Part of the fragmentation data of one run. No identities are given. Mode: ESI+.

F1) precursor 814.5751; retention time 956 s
98.984 ... 0.06;
146.983 ... 0.09;
184.073 ... 1.00;
185.072 ... 0.12;
207.993 ... 0.08;
726.566 ... 0.06;
757.581 ... 0.04;
782.572 ... 0.04;
805.558 ... 0.04;
810.599 ... 0.10;
811.599 ... 0.22;
812.551 ... 0.08;
812.616 ... 0.20;
814.567 ... 0.09

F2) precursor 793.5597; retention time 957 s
125.002 ... 0.03;
146.980 ... 0.07;
184.072 ... 1.00;
185.077 ... 0.07;
186.072 ... 0.03;
542.482 ... 0.03;
543.485 ... 0.02;
599.495 ... 0.03;
600.497 ... 0.02;
605.552 ... 0.02;
621.491 ... 0.05;
666.485 ... 0.07;
667.469 ... 0.03;
725.555 ... 0.04;
726.557 ... 0.02;
745.482 ... 0.05;
746.464 ... 0.02;
778.545 ... 0.03;
779.527 ... 0.02;
782.570 ... 0.13;
783.570 ... 0.08;
784.574 ... 0.02;
786.595 ... 0.03;
790.568 ... 0.09;
791.581 ... 0.04

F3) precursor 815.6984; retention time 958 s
146.981 ... 0.13;
184.072 ... 1.00;
185.076 ... 0.07;
186.073 ... 0.06;
200.952 ... 0.07;
760.588 ... 0.07;
782.555 ... 0.05;
804.562 ... 0.09;
805.570 ... 0.04;
811.596 ... 0.11;
812.534 ... 0.09;
812.602 ... 0.18;
813.611 ... 0.11;
815.709 ... 0.08

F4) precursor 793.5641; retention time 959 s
146.981 ... 0.06;
184.073 ... 1.00;
185.076 ... 0.09;
542.486 ... 0.03;
599.502 ... 0.03;
603.530 ... 0.02;
605.546 ... 0.02;
621.484 ... 0.06;
622.485 ... 0.03;
651.538 ... 0.03;
666.482 ... 0.02;
667.497 ... 0.02;
725.551 ... 0.05;
726.562 ... 0.02;
745.490 ... 0.05;
746.476 ... 0.03;
782.567 ... 0.13;
783.572 ... 0.13;
784.582 ... 0.02;
786.604 ... 0.06;
787.613 ... 0.02;
790.571 ... 0.09;
791.574 ... 0.06

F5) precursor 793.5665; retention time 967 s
146.982 ... 0.06;
184.073 ... 1.00;
185.075 ... 0.07;
186.077 ... 0.03;
577.516 ... 0.02;
599.498 ... 0.02;
605.545 ... 0.03;
606.550 ... 0.03;
621.485 ... 0.09;
622.487 ... 0.04;
666.487 ... 0.02;
725.545 ... 0.03;
745.474 ... 0.07;
746.479 ... 0.04;
782.566 ... 0.25;
783.571 ... 0.12;
784.574 ... 0.06;
786.597 ... 0.06;
790.569 ... 0.08;
791.570 ... 0.04;
793.578 ... 0.06

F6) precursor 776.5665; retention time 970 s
146.983 ... 0.18;
184.072 ... 1.00;
185.074 ... 0.11;
387.286 ... 0.07;
416.294 ... 0.06;
543.491 ... 0.08;
595.466 ... 0.09;
726.557 ... 0.06;
772.515 ... 0.10;
774.507 ... 0.08;
776.560 ... 0.16

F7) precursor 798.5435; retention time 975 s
125.003 ... 0.05;
146.982 ... 0.29;
184.072 ... 1.00;
185.073 ... 0.10;
441.228 ... 0.04;
523.468 ... 0.05;
545.451 ... 0.05;
621.483 ... 0.04;
728.522 ... 0.20;
729.517 ... 0.07;
730.533 ... 0.06;
745.466 ... 0.05;
760.579 ... 0.04;
761.560 ... 0.04;
782.563 ... 0.09;
783.577 ... 0.05;
784.575 ... 0.09;
786.598 ... 0.09;
787.598 ... 0.06;
788.608 ... 0.04;
794.602 ... 0.07;
795.612 ... 0.09;
796.503 ... 0.09;
796.618 ... 0.17

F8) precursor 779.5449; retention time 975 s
184.074 ... 1.00;
185.076 ... 0.03

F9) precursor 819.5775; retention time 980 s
146.980 ... 0.13;
184.071 ... 1.00;
185.078 ... 0.07;
622.495 ... 0.05;
647.495 ... 0.09;
648.508 ... 0.12;
695.452 ... 0.09;
754.529 ... 0.12;
757.525 ... 0.13;
760.604 ... 0.05;
771.505 ... 0.07;
804.550 ... 0.11;
805.564 ... 0.08;
806.552 ... 0.07;
808.584 ... 0.16;
809.581 ... 0.08;
811.589 ... 0.10;
816.591 ... 0.16;
816.701 ... 0.09;
817.592 ... 0.15;
819.584 ... 0.08

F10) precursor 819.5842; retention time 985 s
125.000 ... 0.08;
146.982 ... 0.18;
184.072 ... 1.00;
571.466 ... 0.16;
572.465 ... 0.06;
625.534 ... 0.06;
626.495 ... 0.07;
647.491 ... 0.07;
695.458 ... 0.10;
696.442 ... 0.06;
754.531 ... 0.19;
755.533 ... 0.16;
760.579 ... 0.09;
771.490 ... 0.06;
804.551 ... 0.11;
806.554 ... 0.10;
808.594 ... 0.14;
809.587 ... 0.08;
815.707 ... 0.05;
816.583 ... 0.10;
817.573 ... 0.16;
819.596 ... 0.06

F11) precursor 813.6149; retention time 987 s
146.984 ... 0.05;
184.072 ... 1.00;
185.075 ... 0.13;
186.076 ... 0.04;
207.998 ... 0.03;
809.588 ... 0.25;
810.593 ... 0.17;
811.591 ... 0.08;
813.613 ... 0.09

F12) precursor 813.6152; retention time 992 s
124.998 ... 0.05;
146.979 ... 0.04;
184.072 ... 1.00;
185.076 ... 0.12;
186.079 ... 0.02;
207.998 ... 0.06;
728.485 ... 0.03;
729.522 ... 0.03;
754.527 ... 0.02;
755.538 ... 0.02;
808.576 ... 0.03;
809.581 ... 0.16;
810.586 ... 0.16;
811.600 ... 0.07;
813.615 ... 0.15

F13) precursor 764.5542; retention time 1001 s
125.002 ... 0.04;
146.980 ... 0.05;
184.073 ... 1.00;
185.076 ... 0.14;
186.078 ... 0.07;
549.492 ... 0.02;
575.504 ... 0.02;
577.524 ... 0.03;
627.537 ... 0.04;
728.515 ... 0.02;
754.528 ... 0.12;
755.541 ... 0.04;
760.580 ... 0.27;
761.583 ... 0.29;
762.587 ... 0.10

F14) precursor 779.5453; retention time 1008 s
146.981 ... 0.30;
184.073 ... 1.00;
185.077 ... 0.03;
389.300 ... 0.04;
392.282 ... 0.03;
441.239 ... 0.02;
550.482 ... 0.02;
575.506 ... 0.08;
576.509 ... 0.03;
597.484 ... 0.19;
598.488 ... 0.08;
599.496 ... 0.04;
600.497 ... 0.02;
625.506 ... 0.02;
721.476 ... 0.16;
722.481 ... 0.06;
723.477 ... 0.05;
732.548 ... 0.02;
754.532 ... 0.08;
755.548 ... 0.06;
756.526 ... 0.03

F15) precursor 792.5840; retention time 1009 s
109.103 ... 0.03;
125.000 ... 0.05;
135.119 ... 0.03;
146.981 ... 0.11;
184.072 ... 1.00;
184.105 ... 0.04;
185.076 ... 0.03;
185.990 ... 0.03;
186.077 ... 0.05;
247.239 ... 0.03;
265.253 ... 0.03;
339.286 ... 0.04;
341.302 ... 0.03;
526.302 ... 0.03;
549.480 ... 0.03;
605.549 ... 0.25;
606.550 ... 0.08;
625.518 ... 0.03;
627.557 ... 0.03;
653.541 ... 0.03;
654.553 ... 0.05;
725.555 ... 0.03;
728.514 ... 0.03;
732.555 ... 0.07;
733.540 ... 0.03;
754.532 ... 0.06;
755.535 ... 0.04;
758.591 ... 0.03;
780.553 ... 0.07;
781.564 ... 0.03;
782.561 ... 0.03;
788.603 ... 0.06;
789.539 ... 0.03;
789.596 ... 0.03;
790.530 ... 0.06;
792.587 ... 0.17

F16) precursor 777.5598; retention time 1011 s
95.086 ... 0.09;
146.982 ... 1.00;
184.073 ... 0.81;
263.231 ... 0.09;
389.300 ... 0.15;
441.237 ... 0.07;
465.246 ... 0.09;
575.502 ... 0.23;
576.503 ... 0.11;
597.486 ... 0.48;
598.476 ... 0.15;
621.486 ... 0.07;
721.476 ... 0.22;
722.465 ... 0.07;
728.521 ... 0.08;
754.531 ... 0.20;
755.534 ... 0.10;
774.537 ... 0.07;
775.603 ... 0.13

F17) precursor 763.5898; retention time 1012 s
125.000 ... 0.06;
184.073 ... 1.00;
185.075 ... 0.14;
186.076 ... 0.03;
759.572 ... 0.18;
760.580 ... 0.28;
761.585 ... 0.12

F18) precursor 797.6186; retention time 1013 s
109.100 ... 0.05;
146.981 ... 0.11;
184.072 ... 1.00;
185.076 ... 0.07;
186.078 ... 0.05;
194.998 ... 0.04;
239.231 ... 0.05;
267.258 ... 0.04;
571.451 ... 0.04;
597.482 ... 0.04;
605.550 ... 0.08;
606.549 ... 0.09;
626.532 ... 0.03;
728.531 ... 0.04;
754.543 ... 0.07;
755.531 ... 0.03;
758.585 ... 0.03;
759.565 ... 0.03;
780.560 ... 0.11;
781.553 ... 0.12;
782.564 ... 0.05;
793.584 ... 0.04;
794.603 ... 0.15;
795.599 ... 0.08;
797.620 ... 0.07

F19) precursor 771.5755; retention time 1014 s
125.000 ... 0.04;
146.981 ... 0.22;
164.010 ... 0.08;
184.072 ... 1.00;
185.078 ... 0.03;
186.079 ... 0.04;
549.481 ... 0.06;
571.478 ... 0.07;
577.496 ... 0.03;
579.525 ... 0.03;
597.472 ... 0.08;
599.483 ... 0.04;
627.530 ... 0.07;
628.541 ... 0.05;
695.466 ... 0.04;
721.473 ... 0.03;
728.486 ... 0.04;
732.552 ... 0.08;
734.551 ... 0.03;
754.535 ... 0.11;
755.535 ... 0.13;
756.550 ... 0.04;
758.567 ... 0.22;
759.568 ... 0.12;
760.587 ... 0.10;
761.592 ... 0.03;
766.597 ... 0.04;
767.578 ... 0.06;
768.570 ... 0.09;
769.562 ... 0.09

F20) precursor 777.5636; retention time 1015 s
135.116 ... 0.06;
146.981 ... 1.00;
161.131 ... 0.06;
184.072 ... 0.31;
239.236 ... 0.07;
263.233 ... 0.04;
294.305 ... 0.06;
385.273 ... 0.05;
389.300 ... 0.05;
392.289 ... 0.04;
441.239 ... 0.05;
465.235 ... 0.07;
467.254 ... 0.04;
575.505 ... 0.26;
576.510 ... 0.06;
597.484 ... 0.21;
598.482 ... 0.07;
639.547 ... 0.04;
721.474 ... 0.12;
722.476 ... 0.06;
728.533 ... 0.04;
732.559 ... 0.05;
754.527 ... 0.09;
755.519 ... 0.10;
758.569 ... 0.07;
775.543 ... 0.04

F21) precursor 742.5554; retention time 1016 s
111.086 ... 0.09;
121.102 ... 0.08;
146.980 ... 0.26;
184.072 ... 1.00;
361.268 ... 0.06;
472.897 ... 0.07;
524.493 ... 0.07;
549.487 ... 0.06;
571.474 ... 0.06;
572.468 ... 0.09;
605.550 ... 0.28;
669.444 ... 0.07;
706.522 ... 0.15;
725.540 ... 0.06;
728.521 ... 0.26;
729.519 ... 0.10;
732.552 ... 0.37;
733.561 ... 0.12;
740.549 ... 0.05;
742.557 ... 0.09

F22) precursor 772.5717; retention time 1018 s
124.997 ... 0.04;
146.982 ... 0.24;
147.983 ... 0.04;
164.006 ... 0.04;
184.072 ... 1.00;
185.075 ... 0.05;
186.085 ... 0.03;
187.151 ... 0.04;
195.002 ... 0.03;
268.269 ... 0.03;
341.311 ... 0.04;
342.302 ... 0.03;
419.248 ... 0.04;
523.470 ... 0.04;
549.488 ... 0.05;
575.502 ... 0.06;
576.517 ... 0.04;
577.511 ... 0.03;
597.486 ... 0.04;
598.491 ... 0.05;
627.534 ... 0.12;
628.539 ... 0.14;
629.554 ... 0.07;
695.455 ... 0.03;
732.559 ... 0.07;
733.549 ... 0.05;
754.534 ... 0.11;
755.542 ... 0.07;
756.540 ... 0.03;
758.568 ... 0.19;
759.571 ... 0.12;
760.576 ... 0.06;
766.566 ... 0.03;
768.562 ... 0.12;
769.552 ... 0.13;
770.573 ... 0.10

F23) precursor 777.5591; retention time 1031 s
146.980 ... 1.00;
184.072 ... 0.69;
385.265 ... 0.15;
502.322 ... 0.15;
575.502 ... 0.75;
597.481 ... 0.52;
721.480 ... 0.31

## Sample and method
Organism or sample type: Homo sapiens
MS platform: maXis
Material: lung tissue
Clinical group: cystic fibrosis
Extract: ethyl acetate:methanol:water 2:2:1
Dataset: Cystic Fibrosis Human lung tissue
Repository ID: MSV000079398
